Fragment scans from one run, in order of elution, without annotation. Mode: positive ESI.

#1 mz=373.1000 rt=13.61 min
149.0443;4
266.9991;11
268.0003;8
268.9955;47
283.0491;7
285.0095;18
286.0094;13
287.0064;81
301.0586;7
356.0712;4
357.0672;100

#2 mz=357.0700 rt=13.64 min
266.9986;9
267.9989;13
268.9955;30
285.0092;20
286.0092;23
287.0064;51
341.0362;3
357.0669;100

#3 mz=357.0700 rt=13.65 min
209.1263;5
265.1688;4
266.9462;25
267.9849;20
268.9450;100
269.8285;4
271.0414;11
283.0909;8
284.9810;7
285.9977;9
287.0157;35
339.1399;12
341.0695;13

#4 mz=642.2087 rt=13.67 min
223.1390;23
355.1132;47
371.0823;20
415.2225;10
445.0876;39
521.4442;10
557.1665;19
577.0534;11
583.5773;15
593.1108;100
607.2494;15
623.6594;20
624.4280;26
625.5138;66

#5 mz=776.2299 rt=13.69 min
149.0450;11
184.0730;19
223.0634;19
225.0430;9
266.9973;14
281.0509;37
285.0099;20
299.0617;18
341.0173;37
355.0693;100
359.0283;23
371.1004;6
415.0373;6
429.0880;8

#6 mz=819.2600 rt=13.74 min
282.9851;100
283.9648;25
285.1029;14
509.1658;5
536.5093;6
537.5270;19
558.5233;16
577.4278;7
669.5468;5
734.0982;8
759.3715;7
787.0419;8
788.2456;5
801.6557;10

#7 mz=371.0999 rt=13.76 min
149.0448;6
266.9987;57
281.0501;9
285.0093;100
299.0631;5
355.0694;82

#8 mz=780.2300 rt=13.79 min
280.9806;11
283.0580;10
357.0732;13
372.0650;9
373.0364;16
433.1589;8
447.0746;14
448.1586;11
449.1027;8
505.0955;19
506.0790;14
507.0621;23
695.7131;11
744.9874;100

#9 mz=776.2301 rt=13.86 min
149.0444;15
184.0730;87
223.0635;22
225.0420;7
267.0007;8
281.0514;30
285.0099;20
299.0597;27
310.8614;6
330.3102;6
341.0179;25
355.0693;100
359.0288;26
415.0384;7

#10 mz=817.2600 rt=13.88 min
184.0449;15
219.0630;29
282.9208;100
479.3544;15
496.3307;47
497.3800;20
535.4819;38
557.4252;19
695.5194;20
697.4624;30
744.3611;76
798.5127;31
799.4983;70
800.4960;22

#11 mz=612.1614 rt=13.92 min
207.0321;5
223.0635;52
225.0425;13
266.9985;5
281.0508;67
285.0094;8
297.0820;9
299.0611;44
355.0693;100

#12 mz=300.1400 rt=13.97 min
153.0354;15
154.0131;14
168.1004;19
190.1799;12
192.1145;9
240.0600;22
241.9403;13
253.0371;10
254.1847;44
256.1635;34
270.0204;9
272.2162;8
282.0483;55
283.1685;100

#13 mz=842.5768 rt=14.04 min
227.0634;16
478.5615;18
680.5194;24
695.5289;25
697.6186;16
698.5223;21
735.7263;35
757.3566;69
781.9430;23
784.6320;30
823.5542;25
824.6609;100
826.8342;17
833.9048;27

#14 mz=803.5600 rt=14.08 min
219.1739;100
220.1773;80
221.1804;15

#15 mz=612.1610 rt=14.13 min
207.0321;7
223.0634;76
225.0424;20
266.9996;5
281.0507;71
285.0094;8
297.0818;9
299.0610;45
355.0693;100

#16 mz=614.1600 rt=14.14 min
223.0633;79
224.0639;24
225.0584;35
227.0385;14
237.0791;17
281.0505;56
282.0509;23
283.0481;41
299.0609;41
300.0602;15
301.0588;33
355.0694;61
356.0696;34
357.0669;100

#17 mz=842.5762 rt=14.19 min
265.2532;29
451.1584;22
470.5157;42
508.5096;24
555.1771;51
597.4692;19
609.2271;23
726.5034;22
757.5980;100
762.7339;33
783.4648;32
816.8538;54
824.4702;41
834.0861;55

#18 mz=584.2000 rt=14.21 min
237.0791;100
238.0796;32
239.0755;55
311.0977;5
313.0949;6

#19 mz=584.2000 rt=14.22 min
237.0680;19
238.1030;8
239.0663;13
373.0745;5
535.0450;100

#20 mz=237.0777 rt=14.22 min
104.0652;36
139.1018;13
146.9478;7
163.0438;13
165.0429;6
167.1328;7
171.9154;5
174.9440;9
179.2273;15
196.0244;7
201.1281;16
218.2292;27
219.2326;100
223.0753;9

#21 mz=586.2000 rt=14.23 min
237.0997;10
238.0879;7
239.0775;19
240.0936;5
241.1056;4
536.3312;13
537.1409;100

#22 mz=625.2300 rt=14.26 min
157.1474;55
298.7098;54
534.8827;36
540.3773;69
543.3054;58
567.3755;100
568.4662;83
569.2983;55
589.2883;35
590.1680;75
590.8730;36
606.6804;69
607.5146;59
615.5021;83

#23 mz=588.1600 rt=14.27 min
237.0764;4
238.0540;4
239.0196;14
240.0016;9
240.9992;10
537.2971;4
538.1708;12
539.0784;100

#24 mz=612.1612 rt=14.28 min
207.0319;8
223.0634;78
225.0426;23
267.0003;4
281.0508;75
285.0092;11
297.0817;9
299.0611;51
355.0694;100

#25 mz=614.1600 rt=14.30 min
223.0631;77
224.0637;22
225.0594;37
239.0724;17
281.0505;47
282.0522;15
283.0482;49
299.0608;40
300.0615;15
301.0597;27
310.3100;49
355.0691;70
356.0702;32
357.0670;100

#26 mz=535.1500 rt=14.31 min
149.0440;6
163.0600;16
207.0326;5
221.0844;10
223.0271;6
225.0421;14
227.0385;7
237.0790;100
238.0799;27
239.0754;58
241.0382;6
311.0978;27
312.0995;13
313.0950;37

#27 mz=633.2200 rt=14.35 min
306.8771;13
474.9680;29
505.1620;13
545.2715;13
547.6047;16
548.4798;12
570.8774;10
572.7136;16
573.4805;42
575.4284;21
598.5692;10
614.7714;33
615.4897;100
616.2394;25

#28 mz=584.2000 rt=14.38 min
237.0043;21
238.0425;7
239.0388;13
373.1328;5
533.9305;4
535.0618;100

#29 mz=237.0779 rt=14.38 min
121.0350;17
122.9676;18
153.8519;14
171.1149;34
176.9853;83
179.1710;22
191.0604;8
193.1113;100
194.0077;14
206.9924;18
219.1339;65
223.0853;44

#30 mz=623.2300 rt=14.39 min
309.2283;6
313.2437;17
337.2083;14
382.7142;6
433.2236;6
511.2336;10
549.3448;9
562.6791;6
563.4381;8
565.6964;6
567.2828;100
605.5552;14
606.3568;7
614.9396;13

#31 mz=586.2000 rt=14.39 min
237.0793;68
238.0798;38
239.0757;100
240.0769;24
241.0721;16
313.0946;8

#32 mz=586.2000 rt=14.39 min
236.9946;9
238.0101;6
238.9959;17
240.0791;5
241.0101;4
536.3275;12
537.0842;100

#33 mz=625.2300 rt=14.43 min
282.0484;29
314.3146;34
453.2026;36
501.3881;38
540.9720;36
563.4051;41
564.2599;35
565.2110;73
568.0995;26
569.2637;44
589.9537;36
607.5473;100
608.4100;63
615.9388;34

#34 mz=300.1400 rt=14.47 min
113.9730;8
125.8906;7
162.9275;7
170.0171;8
205.1141;10
212.2136;8
228.1302;9
240.1498;22
254.2980;8
256.8752;7
265.2314;18
282.1526;74
283.1241;100
292.0571;9

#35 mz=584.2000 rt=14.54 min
237.0374;20
238.0457;8
239.0261;13
373.1764;5
534.2548;9
535.1178;100

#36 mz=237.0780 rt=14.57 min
104.1022;37
105.0937;16
109.0831;7
123.1324;8
137.0338;4
160.1026;6
163.1230;7
177.1387;12
191.1925;9
195.1332;9
201.1228;11
218.1877;5
219.1415;100

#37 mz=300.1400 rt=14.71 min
101.1045;6
168.0588;7
176.1450;20
178.1927;7
178.9165;6
184.8835;6
187.8906;7
222.1247;9
237.2164;6
241.1118;7
258.8603;9
265.2257;8
282.2786;90
283.1535;100

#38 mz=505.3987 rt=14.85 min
221.2499;9
283.0464;9
417.1420;14
431.0156;12
445.3208;18
447.1914;10
459.2574;10
469.3300;9
487.2373;100
488.2636;33
489.2588;18
496.7771;98
497.3942;55
505.3975;57

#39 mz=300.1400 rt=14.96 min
124.0063;5
164.1730;6
168.0659;10
174.1810;8
179.0140;6
205.2069;11
215.1945;4
236.1754;6
239.2605;14
239.9404;11
260.0925;6
282.1256;23
283.0952;49
300.1387;100

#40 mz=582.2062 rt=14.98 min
236.9725;39
311.0065;11
370.9824;9
532.9772;100

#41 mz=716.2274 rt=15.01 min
149.0448;11
221.0839;5
223.0636;14
225.0427;9
237.0791;70
266.9985;13
281.0508;27
285.0095;24
299.0609;16
341.0172;45
355.0694;100
359.0282;34
371.0999;5
429.0876;16

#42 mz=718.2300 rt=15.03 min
149.0447;22
237.0790;100
238.0793;24
239.0759;30
285.0096;26
341.0173;45
342.0174;27
343.0148;46
355.0696;88
356.0694;48
357.0674;97
359.0280;27
361.0255;33
431.0871;23

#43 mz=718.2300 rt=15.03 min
355.0250;12
357.0179;11
371.0186;14
372.1384;10
373.0999;18
429.0190;35
430.0677;30
431.0161;86
445.1288;16
446.1700;14
447.0779;34
652.9167;13
668.9982;100
683.1179;60

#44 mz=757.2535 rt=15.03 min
184.1254;32
271.3132;35
553.4935;54
621.2850;67
640.4620;40
643.4478;31
657.4681;30
672.0479;92
697.5693;85
698.4743;90
699.5637;86
720.7639;34
738.6141;48
739.5855;100

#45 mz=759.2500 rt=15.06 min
184.2385;25
282.0229;18
364.2139;16
425.2429;13
443.3059;15
615.5137;14
623.9213;20
645.1080;16
647.6980;12
685.5591;27
699.5457;48
700.5521;15
740.9215;100
741.6503;19

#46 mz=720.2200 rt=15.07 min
357.1004;13
373.0776;17
375.1051;14
430.0300;16
431.0220;56
432.0881;44
432.9964;58
447.0760;30
448.0451;14
449.1356;21
655.0371;18
670.2567;23
671.1122;100
685.1424;48

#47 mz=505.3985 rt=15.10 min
221.1056;13
280.9560;52
281.9809;30
282.9782;100
299.0713;18
301.0506;18
343.0292;11
416.0240;10
416.9508;47
445.2875;13
447.4106;14
487.3931;47
488.3917;13
496.8735;88

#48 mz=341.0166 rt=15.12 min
123.0047;5
181.0939;4
208.8866;5
323.1763;19
324.9363;100
325.9138;51
326.9427;6

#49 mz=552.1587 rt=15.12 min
149.0448;13
237.0791;9
281.0510;35
299.0604;20
341.0166;5
383.1400;12
384.1425;20
415.0358;17
439.2023;38
440.2062;100
496.2679;18

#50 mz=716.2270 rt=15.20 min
147.0651;4
149.0447;9
221.0848;6
223.0635;16
225.0424;9
237.0791;66
266.9986;12
281.0507;25
285.0093;21
299.0618;17
341.0173;45
355.0694;100
359.0280;36
429.0884;17

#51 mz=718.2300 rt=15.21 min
355.1610;11
356.1367;8
357.0444;13
371.1303;19
373.0565;21
429.1802;39
430.1116;24
431.0858;100
445.1992;19
446.1602;11
447.0726;31
668.4870;25
669.1323;70
683.1403;65

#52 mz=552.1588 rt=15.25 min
147.0654;10
149.0447;28
221.0841;10
281.0508;100
299.0612;63
326.9653;5
341.0172;13
344.9764;6
359.0286;9
415.0363;54
503.1068;18

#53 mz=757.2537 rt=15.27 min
457.2296;20
475.3206;21
616.4733;25
671.6815;31
672.6323;41
694.2828;23
697.3517;52
698.5142;28
699.6235;21
700.5478;26
721.4571;21
722.4598;21
738.9375;51
739.6633;100

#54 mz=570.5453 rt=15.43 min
122.9769;6
134.9796;11
137.0762;5
149.0995;6
225.1832;46
254.2357;23
271.2387;10
272.2125;100
328.2861;15
371.1432;7
496.5723;14
514.4579;4
552.3134;8
553.4284;20

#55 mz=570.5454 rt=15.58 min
123.0856;6
134.9646;9
137.0590;6
149.0486;6
207.2560;4
225.1459;42
254.2521;21
271.3318;8
272.2547;100
328.2874;11
496.5357;13
514.3104;6
553.3362;7

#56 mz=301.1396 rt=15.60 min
106.0186;4
170.9493;7
187.0820;6
189.0038;4
206.1033;8
231.1333;4
240.1416;100
243.1180;8
245.1494;9
255.2362;15
261.0425;5
273.1578;6
283.1931;27

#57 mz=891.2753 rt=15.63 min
283.0320;47
302.8848;74
545.1786;61
546.0873;41
592.2890;64
609.5134;80
619.2187;100
631.5545;71
793.5370;42
816.3775;59
817.4662;38
831.1398;61
872.6492;57
873.5693;34

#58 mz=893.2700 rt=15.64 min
607.5911;87
627.4985;61
632.7156;49
707.4883;57
744.4944;42
748.3553;58
757.2082;60
758.6746;39
804.5842;43
808.4407;95
858.0384;53
861.1970;49
874.9241;40
875.5637;100

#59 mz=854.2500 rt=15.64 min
184.0730;43
283.0184;100
284.0220;22
285.0227;6
570.5459;5
571.5486;20
572.5538;7
593.5325;4
767.4610;11

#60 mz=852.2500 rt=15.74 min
281.0668;11
282.9539;58
355.0945;31
356.0222;14
357.0356;29
371.0458;9
429.0908;10
445.1023;11
447.1780;9
570.5564;18
579.0892;15
592.5027;18
815.9736;12
817.0607;100

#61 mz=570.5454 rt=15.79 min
123.0477;7
134.9940;10
137.0239;6
149.0542;6
207.1523;6
225.1292;48
254.2626;23
272.2682;100
328.2910;16
496.4724;14
514.4267;6
553.3837;6

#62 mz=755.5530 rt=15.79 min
184.0729;100
185.0766;14
570.5466;34

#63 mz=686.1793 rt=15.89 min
207.0319;10
223.0634;60
225.0425;22
266.9984;12
281.0507;60
285.0092;20
297.0819;5
299.0611;39
341.0171;16
355.0692;100
359.0281;11
429.0880;15

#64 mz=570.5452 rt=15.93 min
122.8716;7
134.9881;10
137.0436;4
149.0370;5
163.0181;4
207.1625;5
225.1241;49
254.2373;19
272.2646;100
328.3196;15
496.4772;12

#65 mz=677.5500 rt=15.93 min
184.0729;100
185.0766;28
186.0774;13

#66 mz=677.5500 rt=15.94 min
184.0238;100
185.0216;34
186.0113;12
659.5098;13

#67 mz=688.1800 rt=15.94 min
184.0733;20
223.0633;88
224.0643;21
225.0544;33
281.0507;72
282.0506;23
283.0476;45
285.0095;20
299.0608;44
301.0583;32
355.0694;90
356.0700;45
357.0670;100
431.0866;22

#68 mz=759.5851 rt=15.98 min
184.1993;14
281.1738;18
429.1292;17
504.1179;39
513.5151;14
621.1155;18
629.4882;20
697.5418;18
699.5284;42
700.3644;75
701.4861;92
741.4390;43
742.4913;27
759.5928;100

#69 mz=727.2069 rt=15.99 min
184.0338;95
355.0878;20
381.2996;18
489.0610;17
569.6289;100
629.4415;14
668.4894;29
676.1680;12
696.9240;20
697.5312;13
708.5315;14
709.6567;62
710.8637;23
718.0953;16

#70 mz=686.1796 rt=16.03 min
207.0318;8
223.0635;59
225.0426;18
266.9988;9
281.0508;56
285.0095;16
297.0822;7
299.0613;39
341.0173;13
355.0695;100
359.0283;10
371.0998;5
429.0879;16

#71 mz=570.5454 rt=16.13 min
123.0773;4
135.0815;8
137.0383;6
149.0720;4
158.1187;4
163.1242;4
225.1886;42
254.2183;19
271.3050;6
272.2613;100
273.1861;5
328.2926;12
496.5229;15
553.3759;14

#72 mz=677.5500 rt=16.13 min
184.0729;100
185.0766;28
186.0773;14

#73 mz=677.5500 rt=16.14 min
184.0030;100
185.0098;35
186.0347;14
659.4669;18

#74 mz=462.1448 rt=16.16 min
147.0652;6
149.0447;25
150.0436;5
223.0635;5
341.0168;40
342.0173;100
359.0281;25
360.0285;66
430.0897;36

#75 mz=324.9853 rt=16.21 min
154.0154;13
167.1154;8
181.0337;8
201.2309;10
237.2552;14
251.1920;8
253.3038;10
264.9418;8
266.1736;8
267.2186;9
274.1068;10
279.2730;25
289.2656;21
307.2393;100

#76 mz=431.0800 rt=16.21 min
147.0654;10
149.0447;31
151.0413;10
326.9834;7
341.0175;20
342.0179;29
343.0150;100
359.0282;14
360.0289;20
361.0256;70
431.0858;10

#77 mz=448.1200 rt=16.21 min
147.0653;8
149.0445;28
149.0625;4
150.0432;7
151.0413;14
226.0457;4
327.9825;8
342.0182;24
343.0146;48
344.0150;100
360.0295;15
361.0260;31
362.0259;76
432.0861;7

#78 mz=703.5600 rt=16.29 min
183.9799;100
184.9776;28
186.0119;11
684.4435;6
685.4911;11

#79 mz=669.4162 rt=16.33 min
106.9063;8
150.1497;11
192.2299;8
244.8721;10
245.0063;9
337.0552;10
353.7278;8
379.3252;8
465.5315;10
499.2375;100
555.3013;70
562.6769;10
611.3641;12
638.7959;9

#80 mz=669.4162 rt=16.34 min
370.6957;4
429.2300;6
447.4410;4
544.5558;38
545.4925;30
595.4131;8
609.4730;8
611.2926;100
613.3530;15
639.3068;5
640.5244;5
651.6467;23
652.5396;8
660.0919;6

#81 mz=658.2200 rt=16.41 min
163.0602;7
237.0790;100
238.0796;33
239.0755;42
311.0974;6
313.0949;4

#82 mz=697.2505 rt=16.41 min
146.9819;7
177.0265;5
212.2362;6
262.2530;27
316.0132;6
321.1696;6
359.1017;6
514.4593;100
523.8978;6
615.5754;6
626.6891;5
638.4509;40

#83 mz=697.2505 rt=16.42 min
514.3711;8
516.4827;16
517.5267;16
535.4893;5
638.4304;100
679.5130;7
680.5390;5

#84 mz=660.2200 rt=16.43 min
163.0605;8
165.0571;5
237.0790;91
238.0797;52
239.0755;100
240.0767;24
241.0717;13
313.0951;8

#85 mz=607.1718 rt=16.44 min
149.0447;19
163.0603;100
181.0710;19
207.0322;6
221.0841;10
225.0427;18
237.0792;59
241.0374;5
281.0509;32
297.0454;5
299.0613;20
311.0977;24
341.0171;6
385.1166;4

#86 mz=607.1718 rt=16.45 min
132.9665;7
148.9271;6
162.9734;79
180.9515;7
207.0235;4
237.0445;100
281.0815;6
311.0596;88
355.0139;4
385.0612;78
428.9812;4

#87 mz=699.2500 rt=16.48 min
250.2931;19
403.3854;44
484.3387;12
517.6166;19
519.4216;27
579.6634;12
580.6804;16
612.4055;70
637.4903;17
639.3690;100
640.6052;41
657.5472;18
662.7551;20
682.2640;12

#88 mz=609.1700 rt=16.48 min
149.0445;23
163.0602;100
164.0595;14
165.0568;21
181.0708;18
225.0425;17
237.0790;46
238.0793;13
239.0755;19
281.0509;18
283.0477;19
299.0626;14
301.0582;13
311.0976;14

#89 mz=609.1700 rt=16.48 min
133.0582;9
149.0066;8
163.0356;100
164.0293;22
165.0442;30
237.0931;98
238.1230;34
239.1173;45
311.1433;53
312.1239;28
313.1335;73
385.1316;42
386.1631;25
387.1294;74

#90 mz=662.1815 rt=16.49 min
239.0300;7
612.2791;12
613.1022;100

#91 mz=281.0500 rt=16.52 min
123.0950;17
137.1131;16
139.1348;13
149.0870;7
150.0972;11
151.0575;15
153.0706;10
169.0973;7
205.0847;22
205.9813;37
207.0771;75
235.1905;38
245.1666;35
263.2800;100

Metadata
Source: Homo sapiens
Instrument: LTQ Velos ETD
Study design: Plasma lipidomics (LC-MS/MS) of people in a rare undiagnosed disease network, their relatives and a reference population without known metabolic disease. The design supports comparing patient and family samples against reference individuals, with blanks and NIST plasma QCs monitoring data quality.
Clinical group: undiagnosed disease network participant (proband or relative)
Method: LC-MS/MS lipidomics positive mode
Material: blood plasma
Dataset: Undiagnosed Disease Network Study Results, Plasma lipidomics and metabolomics
